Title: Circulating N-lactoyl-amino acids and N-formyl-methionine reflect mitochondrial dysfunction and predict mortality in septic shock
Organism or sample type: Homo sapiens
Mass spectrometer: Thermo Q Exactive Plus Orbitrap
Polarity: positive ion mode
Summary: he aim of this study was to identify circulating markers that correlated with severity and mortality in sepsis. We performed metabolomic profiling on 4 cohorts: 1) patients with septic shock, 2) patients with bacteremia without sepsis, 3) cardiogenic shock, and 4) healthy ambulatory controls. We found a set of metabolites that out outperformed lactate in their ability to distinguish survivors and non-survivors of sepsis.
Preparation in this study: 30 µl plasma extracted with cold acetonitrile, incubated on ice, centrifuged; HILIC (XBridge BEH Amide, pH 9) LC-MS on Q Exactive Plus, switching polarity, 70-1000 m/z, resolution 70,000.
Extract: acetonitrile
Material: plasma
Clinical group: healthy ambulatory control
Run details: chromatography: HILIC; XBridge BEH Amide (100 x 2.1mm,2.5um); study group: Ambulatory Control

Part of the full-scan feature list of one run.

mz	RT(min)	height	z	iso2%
180.904	7.94	1.3e5	-	-
389.973	7.94	1.0e5	-	-
262.907	7.94	9.9e4	-	-
130.098	7.94	8.0e4	-	-
204.135	7.94	6.8e4	-	-
242.908	7.94	6.5e4	-	-
239.139	7.94	4.2e4	-	-
144.113	7.96	1.9e5	-	-
190.132	7.96	1.5e5	-	-
260.172	7.96	6.5e4	-	-
315.066	7.96	4.9e4	-	-
211.117	7.98	7.0e4	-	-
75.055	8.00	5.4e5	-	-
70.065	8.00	4.5e5	-	-
114.066	8.00	3.3e5	-	-
116.090	8.00	1.0e5	-	-
146.081	8.00	6.0e4	-	-
169.061	8.00	5.0e4	-	-
325.047	8.00	4.2e4	-	-
195.121	8.00	4.1e4	-	-
133.092	8.00	4.1e4	-	-
253.097	8.02	8.1e4	-	-
241.065	8.02	6.2e4	-	-
297.020	8.02	5.4e4	-	-
283.026	8.02	4.2e4	-	-
415.176	8.02	4.2e4	-	-
219.083	8.04	6.7e5	1	-
134.101	8.04	5.0e5	-	-
175.147	8.04	1.4e5	-	-
129.114	8.04	1.1e5	-	-
148.108	8.04	1.0e5	-	-
87.079	8.04	7.1e4	-	-
520.121	8.04	7.1e4	-	-
275.038	8.04	7.1e4	-	-
489.192	8.04	6.0e4	-	-
542.103	8.04	4.9e4	-	-
513.151	8.04	4.5e4	-	-
122.081	8.06	7.0e5	-	-
177.061	8.06	3.9e5	-	-
175.109	8.06	3.9e5	-	-
145.109	8.06	2.1e5	-	-
235.057	8.06	1.8e5	-	-
295.078	8.06	1.5e5	-	-
133.101	8.06	1.4e5	-	-
146.093	8.06	1.1e5	-	-
175.100	8.06	1.0e5	-	-
175.086	8.06	1.0e5	-	-
217.054	8.06	9.8e4	-	-
351.173	8.06	9.3e4	-	-
176.390	8.06	9.0e4	-	-
173.862	8.06	9.0e4	-	-
193.035	8.06	8.1e4	-	-
373.155	8.06	7.5e4	-	-
174.963	8.06	7.4e4	-	-
132.077	8.06	6.6e4	-	-
173.103	8.06	6.4e4	-	-
389.128	8.06	5.1e4	-	-
116.082	8.06	4.7e4	-	-
138.053	8.06	4.6e4	-	-
331.133	8.06	4.3e4	-	-
131.094	8.06	4.2e4	-	-
349.231	8.08	1.2e6	1	-
371.213	8.08	4.4e5	1	-
80.050	8.08	3.2e5	1	-
393.195	8.08	1.2e5	-	-
179.090	8.08	1.1e5	-	-
73.063	8.08	9.2e4	-	-
491.170	8.08	7.3e4	-	-
511.174	8.08	6.0e4	-	-
70.065	8.10	8.2e5	1	-
117.074	8.10	6.4e5	-	-
213.075	8.10	3.7e5	-	-
157.108	8.10	1.9e5	-	-
99.092	8.10	1.5e5	-	-
158.093	8.12	1.0e6	1	-
246.181	8.12	9.3e5	1	-
88.076	8.12	6.0e5	-	-
155.079	8.12	4.2e5	-	-
252.134	8.12	2.7e5	1	-
112.087	8.12	2.6e5	-	-
365.189	8.12	1.7e5	-	-
345.149	8.12	1.4e5	-	-
114.103	8.12	1.2e5	-	-
130.080	8.12	8.8e4	-	-
135.102	8.12	8.2e4	-	-
131.129	8.12	7.9e4	-	-
333.034	8.12	6.0e4	-	-
174.088	8.12	5.9e4	-	-
111.092	8.12	5.9e4	-	-
439.204	8.12	5.7e4	-	-
387.170	8.12	5.2e4	-	-
513.236	8.12	4.6e4	-	-
343.206	8.12	4.5e4	-	-
122.096	8.12	4.5e4	-	-
218.150	8.12	4.0e4	-	-
191.139	8.14	1.0e6	1	-
74.097	8.14	3.1e5	-	-
124.087	8.14	1.9e5	-	-
205.092	8.14	1.7e5	-	-
83.060	8.14	1.4e5	-	-
98.060	8.14	9.8e4	-	-
116.066	8.14	8.3e4	-	-
161.151	8.14	6.1e4	-	-
379.204	8.14	4.1e4	-	-
321.225	8.14	4.0e4	-	-
175.104	8.16	1.8e5	-	-
375.138	8.16	9.2e4	-	-
638.220	8.16	7.5e4	-	-
131.083	8.16	6.2e4	-	-
131.118	8.16	5.1e4	-	-
147.124	8.16	5.0e4	-	-
98.097	8.18	9.5e5	1	5
101.107	8.18	9.6e4	-	-
321.250	8.18	4.6e4	-	-
125.107	8.18	4.3e4	-	-
175.125	8.20	1.0e6	-	-
129.102	8.20	7.3e5	1	-
99.092	8.20	7.2e5	1	-
183.110	8.20	7.2e5	1	-
128.071	8.20	5.4e5	-	-
144.102	8.20	4.9e5	1	-
100.076	8.20	3.9e5	-	-
80.050	8.20	3.8e5	-	-
113.107	8.20	3.4e5	-	-
162.126	8.20	3.3e5	-	-
85.076	8.20	1.8e5	-	-
74.024	8.20	1.6e5	-	-
175.095	8.20	1.5e5	-	-
303.069	8.20	1.4e5	-	-
351.198	8.20	1.3e5	-	-
143.118	8.20	1.3e5	-	-
142.086	8.20	1.1e5	-	-
112.076	8.20	1.1e5	-	-
373.180	8.20	1.0e5	-	-
117.102	8.20	9.6e4	-	-
134.094	8.20	9.6e4	-	-
199.084	8.20	9.4e4	-	-
99.067	8.20	9.2e4	-	-
477.151	8.20	8.1e4	-	-
82.065	8.20	6.7e4	-	-
281.087	8.20	6.7e4	-	-
485.144	8.20	6.4e4	-	-
221.066	8.20	5.5e4	-	-
307.234	8.20	5.0e4	-	-
471.156	8.20	4.5e4	-	-
102.091	8.22	1.1e6	1	-
359.164	8.22	3.3e5	1	-
185.069	8.22	2.9e5	-	-
207.051	8.22	2.6e5	-	-
289.054	8.22	2.3e5	1	-
293.218	8.22	1.9e5	-	-
175.043	8.22	1.8e5	-	-
97.076	8.22	1.4e5	-	-
337.182	8.22	1.4e5	-	-
85.065	8.22	1.3e5	-	-
279.203	8.22	1.2e5	-	-
527.252	8.22	9.1e4	-	-
72.081	8.22	8.9e4	-	-
315.200	8.22	7.8e4	-	-
327.009	8.22	7.4e4	-	-
479.123	8.22	7.3e4	-	-
117.068	8.22	7.0e4	-	-
239.106	8.22	6.8e4	-	-
161.061	8.22	6.5e4	-	-
323.167	8.22	4.9e4	-	-
361.122	8.22	4.9e4	-	-
367.031	8.22	4.3e4	-	-
178.123	8.22	4.3e4	-	-
114.066	8.24	3.0e5	-	-
260.197	8.24	2.6e5	1	-
357.249	8.24	1.7e5	-	-
536.078	8.24	7.5e4	-	-
190.157	8.24	7.4e4	-	-
147.052	8.24	5.8e4	-	-
147.102	8.24	5.7e4	-	-
457.141	8.24	4.5e4	-	-
99.055	8.26	1.9e5	-	-
179.128	8.28	2.0e5	2	-
255.145	8.28	1.9e5	-	-
83.060	8.28	1.4e5	-	-
492.114	8.28	1.4e5	1	-
130.092	8.28	1.3e5	-	-
157.108	8.28	8.3e4	-	-
152.071	8.28	4.5e4	-	-
94.065	8.28	4.3e4	-	-
134.101	8.31	7.7e5	-	-
117.074	8.31	6.4e5	-	-
88.076	8.31	5.2e5	-	-
128.954	8.31	3.0e5	-	-
124.087	8.31	1.8e5	-	-
311.035	8.31	1.6e5	-	-
514.097	8.31	1.3e5	1	-
171.053	8.31	1.0e5	-	-
133.092	8.31	9.7e4	-	-
273.080	8.31	8.4e4	-	-
116.067	8.31	7.3e4	-	-
154.061	8.31	6.2e4	-	-
463.162	8.31	5.2e4	-	-
232.166	8.31	4.2e4	-	-
133.090	8.31	4.1e4	-	-
218.150	8.31	4.0e4	-	-
231.069	8.33	1.1e5	-	-
217.054	8.33	4.4e4	-	-
133.092	8.35	8.5e4	-	-
116.075	8.35	6.7e4	-	-
126.091	8.35	4.0e4	-	-
117.074	8.39	5.9e5	-	-
88.076	8.39	5.0e5	-	-
144.982	8.39	2.7e5	-	-
146.980	8.39	1.2e5	-	-
128.954	8.43	5.5e5	-	-
124.087	8.45	1.6e5	-	-
133.093	8.45	7.9e4	-	-
163.108	8.45	4.5e4	-	-
297.020	8.45	4.4e4	-	-
169.061	8.45	4.1e4	-	-
114.066	8.47	3.1e5	-	-
309.166	8.49	4.5e4	-	-
175.169	8.54	5.5e4	-	-
87.046	8.54	4.9e4	-	-
128.954	8.56	6.6e5	-	-
130.123	8.56	1.2e5	-	-
197.126	8.56	7.7e4	-	-
171.113	8.56	4.7e4	-	-
158.118	8.56	4.7e4	-	-
176.142	8.58	1.3e5	-	-
500.081	8.64	4.0e4	-	-
133.093	8.66	4.7e4	-	-
110.071	8.75	2.8e5	-	-
298.188	8.81	2.1e5	1	-
128.954	8.89	6.1e5	-	-
130.050	8.92	7.4e5	1	-
389.973	8.92	4.2e5	-	-
344.014	8.92	2.0e5	-	-
405.947	8.92	1.1e5	-	-
368.994	8.92	9.7e4	-	-
324.002	8.92	8.1e4	-	-
159.077	8.92	7.0e4	-	-
302.020	8.96	1.3e5	-	-
487.951	8.96	1.3e5	-	-
189.087	8.96	1.3e5	1	-
194.103	8.96	5.0e4	-	-
445.969	8.96	4.5e4	-	-
363.036	8.98	7.9e4	-	-
390.976	8.98	5.7e4	-	-
367.991	9.04	9.0e5	-	-
128.954	9.04	5.7e5	-	-
159.149	9.04	1.7e5	1	-
712.994	9.04	8.3e4	-	-
236.096	9.04	5.0e4	-	-
691.012	9.04	4.1e4	-	-
365.996	9.06	6.0e4	-	-
148.061	9.06	4.9e4	-	-
708.038	9.06	4.4e4	-	-
734.976	9.11	6.1e4	1	-
317.085	9.13	1.8e5	-	-
315.099	9.13	7.2e4	-	-
315.065	9.13	4.9e4	-	-
214.032	9.30	1.3e5	-	-
128.954	9.32	6.1e5	-	-
235.093	9.32	5.4e5	-	-
177.087	9.32	3.8e5	-	-
331.054	9.32	2.7e5	1	-
443.986	9.32	1.3e5	-	-
383.965	9.32	1.2e5	-	-
467.951	9.32	4.1e4	-	-
142.061	9.32	4.0e4	-	-
156.077	9.34	1.2e6	-	-
465.969	9.34	1.8e5	-	-
471.977	9.34	5.9e4	-	-
509.933	9.34	5.8e4	-	-
198.037	9.36	4.8e4	-	-
104.071	9.49	4.0e5	1	-
128.954	9.53	6.6e5	-	-
565.928	9.53	4.0e4	-	-
89.035	9.55	1.3e5	-	-
103.123	9.60	4.2e4	-	-
128.954	9.75	6.9e5	-	-
156.077	9.86	9.6e5	-	-
154.061	9.86	4.3e4	-	-
147.113	10.09	1.0e6	-	-
128.954	10.09	7.5e5	-	-
164.930	10.09	3.2e5	-	-
339.038	10.09	9.8e4	-	-
142.939	10.09	3.9e4	-	-
168.946	10.27	5.7e4	-	-
186.912	10.44	5.6e4	-	-
361.020	10.46	4.9e4	-	-
128.954	10.64	8.0e5	-	-
144.928	10.64	2.3e5	-	-
104.992	10.64	1.2e5	-	-
78.956	10.70	4.6e4	-	-
147.113	10.86	8.1e5	-	-
147.113	11.08	5.5e5	-	-
158.922	11.21	8.0e4	-	-
242.908	11.25	7.5e4	-	-
298.903	11.25	6.4e4	-	-
340.884	11.25	5.3e4	-	-
236.899	11.27	6.0e4	-	-
220.926	11.55	3.0e5	-	-
142.948	11.58	6.6e5	-	-
262.907	11.58	1.0e5	-	-
300.892	11.58	8.5e4	-	-
114.066	11.90	2.0e5	-	-
203.053	13.09	6.8e4	-	-
135.081	13.40	2.1e5	-	-
85.029	13.40	4.3e4	-	-
88.039	13.42	4.4e4	-	-
122.060	13.42	4.1e4	-	-
254.939	13.44	4.4e4	-	-
210.061	13.46	5.5e4	-	-
368.999	13.46	4.1e4	-	-
215.016	13.48	3.2e5	-	-
214.090	13.48	2.6e5	1	6
198.944	13.48	2.1e5	-	-
176.962	13.48	2.0e5	-	-
276.921	13.48	6.8e4	-	-
84.045	13.51	3.8e5	-	-
156.077	13.51	2.8e5	-	-
114.066	13.51	2.0e5	-	-
119.086	13.51	1.8e5	-	-
126.055	13.51	1.1e5	-	-
88.058	13.51	9.9e4	-	-
136.076	13.51	5.1e4	-	-
230.990	13.51	4.4e4	-	-
180.087	13.53	8.8e4	-	-
124.039	13.53	7.2e4	-	-
188.092	13.53	4.8e4	-	-
108.045	13.59	5.1e4	-	-
103.050	13.59	4.3e4	-	-
186.107	13.59	4.3e4	-	-
137.133	13.66	4.5e4	-	-
288.196	13.70	5.3e4	-	-
286.968	13.70	4.7e4	-	-
100.039	13.73	7.5e4	-	-
262.077	13.73	4.1e4	-	-
347.017	13.75	9.3e4	-	-
118.050	13.75	6.0e4	-	-
106.069	13.88	6.6e4	-	-
190.108	13.88	4.0e4	-	-
254.975	13.90	3.4e5	-	-
274.932	13.90	1.3e5	-	-
168.998	13.90	8.8e4	-	-
224.965	13.92	1.2e5	-	-
290.906	13.92	8.1e4	-	-
316.979	13.92	5.9e4	-	-
96.995	13.92	5.4e4	-	-
132.075	13.92	5.0e4	-	-
209.990	14.04	9.6e4	-	-
208.991	14.06	1.0e6	-	-
161.024	14.06	4.5e5	1	-
210.988	14.08	6.9e4	-	-
256.973	14.08	4.2e4	-	-
318.939	14.10	1.8e5	-	-
199.009	14.10	1.5e5	-	-
313.983	14.10	1.5e5	1	10
240.000	14.10	1.3e5	-	-
240.998	14.10	9.6e4	-	-
174.973	14.10	9.2e4	-	-
317.172	14.10	8.0e4	1	-
333.146	14.10	4.3e4	-	-
295.191	14.12	1.3e5	-	-
501.199	14.12	5.1e4	-	-
340.248	14.12	4.8e4	-	-
167.037	14.14	8.3e4	-	-
317.943	14.14	4.9e4	-	-
99.044	14.14	4.0e4	-	-
231.066	14.17	3.7e5	1	-
189.058	14.17	2.8e5	1	-
191.074	14.17	2.6e5	1	-
165.022	14.17	1.3e5	-	-
259.061	14.17	9.9e4	-	-
382.200	14.17	8.0e4	1	-
247.040	14.17	6.5e4	-	-
409.200	14.17	6.2e4	-	-
229.051	14.19	5.1e5	1	3
194.118	14.19	4.2e5	1	-
346.020	14.19	1.0e5	-	-
134.118	14.19	9.9e4	-	-
157.975	14.19	9.4e4	-	-
175.985	14.19	7.7e4	-	-
338.163	14.19	6.4e4	-	-
245.024	14.19	6.3e4	-	-
127.075	14.19	4.4e4	-	-
199.001	14.21	1.8e5	-	-
185.081	14.21	9.6e4	-	-
126.066	14.21	9.4e4	-	-
155.974	14.21	7.6e4	-	-
200.997	14.21	6.8e4	-	-
197.989	14.21	5.8e4	-	-
202.108	14.21	4.9e4	-	-
197.001	14.21	4.4e4	-	-
192.088	14.23	5.5e4	-	-
172.133	14.25	1.5e5	-	-
217.107	14.25	9.5e4	-	-
108.056	14.25	7.7e4	-	-
223.064	14.25	7.2e4	-	-
186.149	14.25	7.1e4	-	-
109.101	14.25	5.7e4	-	-
288.004	14.25	5.7e4	-	-
